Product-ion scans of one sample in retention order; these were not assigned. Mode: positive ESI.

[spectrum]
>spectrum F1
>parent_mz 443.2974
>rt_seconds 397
         m/z        I [%]
-------------------------
    115.0772            3
    117.0926            3
    134.0899            3
    140.0688            3
    155.0947            4
    167.0385            4
    175.1310            3
    178.1070            3
    184.0750            3
    220.9737            4
    227.2067            4
    235.1246            4
    243.1261            3
    306.9528            4
    313.7889            3
    325.1084            3
    335.1601            4
    365.1670            4
    383.1519            3
    401.1649            3
    420.1821            3
    424.1890            4
    439.1439            3
    440.4279            4
    441.2167            4
    441.2547            3
    441.4464            3
    443.2989          100

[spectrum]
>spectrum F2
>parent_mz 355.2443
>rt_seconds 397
         m/z        I [%]
-------------------------
     80.9483            8
    111.0402           12
    123.0807           10
    161.0882            8
    187.0700            9
    213.1380           10
    215.1044           12
    220.2103            7
    221.0252            9
    246.1670            9
    254.2923           10
    259.2232            7
    275.2324            9
    296.2955           10
    297.2476            8
    305.1236            9
    312.1958            9
    313.2223            7
    314.2892           13
    317.2104            7
    331.2267            7
    337.2779            7
    339.1533            8
    339.2180           11
    352.8714           11
    353.2599            7
    353.2972            8
    355.2451          100

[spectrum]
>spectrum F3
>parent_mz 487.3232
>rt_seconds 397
         m/z        I [%]
-------------------------
     98.0344           13
    133.0877           12
    140.0735           13
    170.0969           11
    185.9244           13
    217.1237           12
    223.1374           14
    227.2008           13
    228.1991           12
    229.2062           13
    254.1339           27
    272.1968           21
    294.7167           14
    295.2186           11
    323.2722           16
    339.2815           13
    349.1768           11
    352.3301           16
    363.3214           15
    368.3288           14
    388.8580           13
    400.2058           12
    432.2104           17
    443.2526           14
    464.9443           20
    468.8789           19
    484.7834           14
    487.3208          100

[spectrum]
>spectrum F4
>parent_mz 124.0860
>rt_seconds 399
         m/z        I [%]
-------------------------
     76.9584           21
     80.0476           20
     81.9260            6
     82.0772            8
     91.0291           20
     97.0311           19
    102.9582           21
    124.0853          100

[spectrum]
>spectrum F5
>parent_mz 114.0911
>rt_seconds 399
         m/z        I [%]
-------------------------
     97.0624           17
    114.0913          100

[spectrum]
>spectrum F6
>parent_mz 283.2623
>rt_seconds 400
         m/z        I [%]
-------------------------
     83.0852           42
     85.1031           53
     89.0568           38
     95.0873           46
    102.0585           40
    107.0874           38
    109.1019           84
    115.1112           53
    121.0994           42
    123.1180           38
    126.1361           40
    135.0421           38
    135.1134           54
    136.1208           38
    137.1313           94
    139.1149           42
    155.1143           40
    157.1239           69
    177.1653           47
    182.1622           75
    185.1496          100
    195.1732           63
    240.2270           48
    249.2265           40
    260.0076           40
    265.2516           87
    266.9417           41
    283.2584           66

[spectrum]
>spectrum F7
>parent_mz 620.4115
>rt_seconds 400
         m/z        I [%]
-------------------------
     89.0616           33
    133.0827           53
    155.0945           32
    164.1019           32
    195.0616           49
    214.2216           30
    230.9216           31
    239.0914           33
    261.1339           33
    265.1663           50
    266.1044           32
    276.1530           32
    338.2403           39
    346.2628           35
    353.1997           32
    426.7554           32
    499.3550           50
    505.3044           33
    519.3199           31
    524.8159           32
    609.4177           51
    611.8893           64
    615.0276           39
    616.8481           50
    617.4224           50
    617.9307           39
    618.3877           44
    620.4108          100

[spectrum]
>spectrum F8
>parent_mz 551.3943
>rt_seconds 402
         m/z        I [%]
-------------------------
     87.0471           31
     89.0589           45
    117.0881           28
    133.0844          100
    144.0799           36
    169.1975           39
    177.1103           81
    199.0955           37
    210.1197           47
    232.1287           28
    283.7164           29
    323.0041           28
    346.3148           31
    378.2105           29
    442.2945           29
    451.2781           29
    461.2622           42
    461.7733           33
    473.3376           33
    476.3118           27
    479.8281           29
    527.3195           28
    542.8772           67
    543.3709           40
    543.8746           28
    545.3553           46
    549.3328           38
    551.3868           71

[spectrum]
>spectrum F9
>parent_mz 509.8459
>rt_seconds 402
         m/z        I [%]
-------------------------
     87.0471           22
     89.0599           84
    133.0861           91
    155.1021           22
    166.0876           41
    177.1133           51
    178.1309           24
    188.1016           24
    199.1275           38
    221.1351           32
    232.1307           33
    246.0578           23
    254.1415           23
    265.1640           41
    301.2727           29
    313.7397           31
    338.7471           40
    377.2125           26
    406.2481           32
    417.2427           34
    498.8594           32
    499.3557           48
    501.3303          100
    501.8303           43
    507.3260           83
    507.9359           23
    508.3261           34
    509.8428           48

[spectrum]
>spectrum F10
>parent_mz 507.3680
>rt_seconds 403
         m/z        I [%]
-------------------------
     89.0581           80
     90.0636           18
    102.0696           19
    132.0787           19
    133.0865          100
    159.1237           18
    166.0907           21
    177.1097           29
    186.1223           18
    210.1081           19
    221.1372           19
    232.1279           25
    254.1423           47
    257.2465           27
    265.1724           22
    301.2745           43
    316.2199           28
    338.2387           25
    353.2188           19
    358.2805           21
    373.2131           34
    406.2473           27
    414.7620           29
    417.2342           46
    498.8549           50
    499.3606           38
    501.3304           33
    501.8353           36

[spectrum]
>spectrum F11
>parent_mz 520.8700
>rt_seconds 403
         m/z        I [%]
-------------------------
     89.0589           42
    102.0646           46
    113.0624           44
    117.0948           41
    124.0787           58
    131.0663           41
    133.0865           70
    177.1135           97
    188.0992           60
    199.1230           80
    210.1477           48
    218.1002           47
    221.1477          100
    227.1972           43
    229.9200           42
    272.1935           48
    277.1552           50
    301.0054           47
    336.2564           44
    359.1314           56
    362.2083           52
    371.2379           43
    397.2384           41
    428.2479           45
    437.2297           42
    485.2912           43
    518.7997           50
    519.3278           86

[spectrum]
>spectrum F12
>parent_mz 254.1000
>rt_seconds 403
         m/z        I [%]
-------------------------
    103.0632           43
    145.1033           50
    149.0546           42
    169.1028           42
    172.0983          100
    173.1037          100
    194.0814           30
    196.9611           45
    201.9245           50
    218.0738           52
    221.1907           58
    223.1137           36
    224.7915           18
    230.2578            5
    238.2226           35
    254.0968           89

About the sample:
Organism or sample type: Homo sapiens
Acquired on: maXis
Run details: material: skin swab, Arm; clinical group: healthy; method: C18 positive ESI, maXis Q-TOF; treatment: personal products before study; time: week 0
Study: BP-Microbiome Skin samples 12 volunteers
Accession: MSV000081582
